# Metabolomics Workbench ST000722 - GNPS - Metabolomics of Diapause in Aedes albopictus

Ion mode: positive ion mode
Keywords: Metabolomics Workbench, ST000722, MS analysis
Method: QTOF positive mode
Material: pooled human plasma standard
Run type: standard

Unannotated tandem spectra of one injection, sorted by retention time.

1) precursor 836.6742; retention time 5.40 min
Product m/z	rel_int
165.091	61
179.104	2
184.074	14
184.144	1
205.122	2
429.373	93
446.401	12
512.510	1
653.502	1
776.059	1
776.480	4
778.538	65
818.561	4
818.599	13
818.632	6
819.549	2
833.923	1
836.662	100

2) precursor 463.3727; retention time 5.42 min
Product m/z	rel_int
88.110	9
137.097	14
149.092	19
151.071	40
165.090	100
166.084	18
167.063	6
167.107	12
168.091	36
184.083	4
193.083	72
204.117	26
211.098	13
232.140	5
256.265	29
285.981	16
338.329	6
338.355	39
342.010	17
428.361	81
430.087	13
445.371	19
445.393	80
446.116	65
446.353	55
446.377	68

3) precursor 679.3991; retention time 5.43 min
Product m/z	rel_int
59.062	12
124.999	3
184.073	100
185.076	20
621.352	7

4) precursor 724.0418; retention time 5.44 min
Product m/z	rel_int
146.980	3
165.090	3
429.371	3
446.397	1
500.474	2
540.474	78
541.475	37
664.464	100
665.469	63
721.223	1
722.237	2

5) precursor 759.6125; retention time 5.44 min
Product m/z	rel_int
184.073	26
185.078	1
701.559	100

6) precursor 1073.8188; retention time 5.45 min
Product m/z	rel_int
453.340	2
540.473	5
664.466	14
665.487	3
715.560	1
723.540	100
724.539	10
1073.811	53

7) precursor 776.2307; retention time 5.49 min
Product m/z	rel_int
73.048	1
147.065	2
149.044	1
167.055	1
207.032	2
221.085	2
223.063	9
266.998	9
281.051	24
297.083	11
315.092	1
324.986	1
326.967	1
341.018	21
355.070	52
371.101	63
389.111	5
415.035	5
429.089	34
445.121	37
503.107	25
519.137	10
593.155	1
725.161	2
741.196	28
773.762	1
776.231	100

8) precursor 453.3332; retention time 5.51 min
Product m/z	rel_int
100.039	3
102.139	1
182.115	11
183.123	6
187.037	25
403.351	3
417.374	7
435.379	8
435.401	1
453.333	100

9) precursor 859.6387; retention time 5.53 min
Product m/z	rel_int
59.062	1
100.109	3
184.073	1
413.264	100
469.352	15
664.476	1
799.528	9
800.554	3
801.509	1
801.541	3
801.578	13
841.589	2

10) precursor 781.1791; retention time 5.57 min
Product m/z	rel_int
184.073	100
185.074	16
357.065	6
373.102	7
433.089	7
503.377	10
640.476	4
653.480	6
711.543	15
722.464	6
722.521	9
723.532	13
746.184	10
779.060	4

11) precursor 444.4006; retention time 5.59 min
Product m/z	rel_int
57.074	2
71.085	4
97.103	1
121.099	4
121.106	3
139.111	10
151.079	1
157.125	2
177.090	1
185.118	67
203.100	3
203.127	7
269.216	3
297.243	12
315.253	24
427.378	100

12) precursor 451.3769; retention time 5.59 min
Product m/z	rel_int
57.071	3
59.063	7
71.086	5
85.103	4
95.081	4
151.073	6
165.093	11
177.092	8
179.104	4
179.111	3
191.100	3
219.131	4
251.162	8
261.188	2
265.179	10
279.198	8
293.207	7
307.226	5
321.237	5
335.256	8
355.313	5
373.311	17
391.306	4
391.324	13
409.327	16
409.352	19
434.342	3
451.380	100

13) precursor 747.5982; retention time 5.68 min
Product m/z	rel_int
184.073	31
219.173	1
465.328	1
465.358	1
469.319	1
689.554	34
729.582	2
729.610	1
747.596	100

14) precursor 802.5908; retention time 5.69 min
Product m/z	rel_int
203.143	4
204.146	2
219.174	100
220.177	68
567.363	1
617.339	1
619.461	3
673.402	2
728.466	1
729.463	8
743.461	3
785.526	45
799.996	3

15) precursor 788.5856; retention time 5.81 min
Product m/z	rel_int
184.073	14
603.534	8
730.537	100
788.593	42

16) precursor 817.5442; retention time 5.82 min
Product m/z	rel_int
163.113	1
179.108	4
184.073	11
219.175	22
235.166	1
470.233	1
526.304	2
576.266	1
576.294	1
632.335	3
688.398	5
730.538	36
744.461	8
758.568	1
759.569	16
772.530	1
782.575	1
799.612	1
799.675	1
800.516	1
800.544	2
800.625	1
802.529	1
803.558	1
817.549	100

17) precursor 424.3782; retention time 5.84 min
Product m/z	rel_int
59.064	19
85.105	23
90.029	33
149.026	18
172.096	100
239.144	23
407.336	40

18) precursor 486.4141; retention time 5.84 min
Product m/z	rel_int
57.072	6
71.088	9
85.103	7
99.079	2
99.119	5
101.026	5
113.134	4
127.146	3
141.162	9
155.180	6
169.190	4
183.207	4
197.226	3
199.094	15
253.288	36
353.303	26
353.322	12
468.361	4
468.429	2
469.384	89
486.416	100

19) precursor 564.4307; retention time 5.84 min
Product m/z	rel_int
57.074	2
71.087	1
85.026	2
88.115	2
102.983	3
120.995	20
133.089	1
167.179	2
178.092	3
193.016	17
211.028	4
225.109	2
289.182	18
361.199	4
361.209	3
369.347	2
379.209	8
379.226	4
529.341	3
529.363	2
529.413	5
546.499	4
546.523	7
547.338	4
547.407	75
547.512	5
549.439	2
564.425	100

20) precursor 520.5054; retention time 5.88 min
Product m/z	rel_int
184.072	2
236.242	2
252.267	3
256.262	1
264.270	42
282.279	5
282.295	1
337.263	1
490.493	1
502.498	5
502.514	2
503.296	1
520.504	100

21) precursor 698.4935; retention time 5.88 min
Product m/z	rel_int
111.046	2
119.088	17
135.081	4
165.097	1
264.264	13
264.277	5
267.261	4
267.270	11
413.326	45
419.226	2
429.361	5
500.482	5
515.459	4
518.497	23
520.501	8
529.381	7
529.396	23
536.493	2
536.513	6
547.397	80
638.151	15
639.474	6
663.482	7
663.509	1
680.550	9
680.572	1
681.472	100
698.500	82

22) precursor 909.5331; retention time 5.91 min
Product m/z	rel_int
184.073	60
283.012	34
283.028	26
627.549	47
630.560	36
649.526	23
703.577	19
725.589	13
780.536	100
780.562	26
781.556	7
851.574	14
851.609	21
892.608	7

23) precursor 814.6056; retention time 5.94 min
Product m/z	rel_int
184.072	12
629.528	1
629.551	1
756.554	100
814.603	33

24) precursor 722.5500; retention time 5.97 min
Product m/z	rel_int
102.128	1
184.072	2
280.264	2
462.794	1
502.490	6
502.520	1
520.501	6
621.305	1
652.440	1
656.423	1
664.542	1
682.453	2
682.477	1
693.006	7
693.496	1
705.469	3
722.547	100

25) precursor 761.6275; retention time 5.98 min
Product m/z	rel_int
184.074	24
685.564	1
703.574	100

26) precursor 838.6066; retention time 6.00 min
Product m/z	rel_int
184.073	11
780.551	100
838.604	21

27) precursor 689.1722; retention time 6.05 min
Product m/z	rel_int
184.073	63
207.032	4
208.030	3
223.058	8
224.064	4
267.989	11
268.995	3
281.048	10
282.049	11
283.045	6
297.080	2
299.089	4
342.022	3
355.074	19
356.070	17
357.068	21
358.062	24
371.111	8
372.100	22
373.065	3
373.100	29
374.094	21
430.103	3
431.080	4
432.064	4
616.182	5
671.548	6
689.181	100

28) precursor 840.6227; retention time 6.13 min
Product m/z	rel_int
184.073	10
782.566	100
840.618	23

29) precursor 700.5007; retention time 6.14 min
Product m/z	rel_int
119.086	4
120.090	2
252.268	3
264.268	41
282.279	4
490.498	3
502.498	13
504.511	3
520.508	49
538.517	6
682.559	100
683.478	30

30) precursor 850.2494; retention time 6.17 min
Product m/z	rel_int
147.066	1
149.045	1
207.032	1
221.084	2
223.063	4
266.999	5
281.051	12
297.082	5
341.018	13
355.070	49
371.101	41
389.112	2
415.037	2
429.088	20
445.120	26
463.129	1
503.107	8
519.135	5
577.125	4
593.154	1
799.180	1
815.212	23
847.535	1
850.248	100
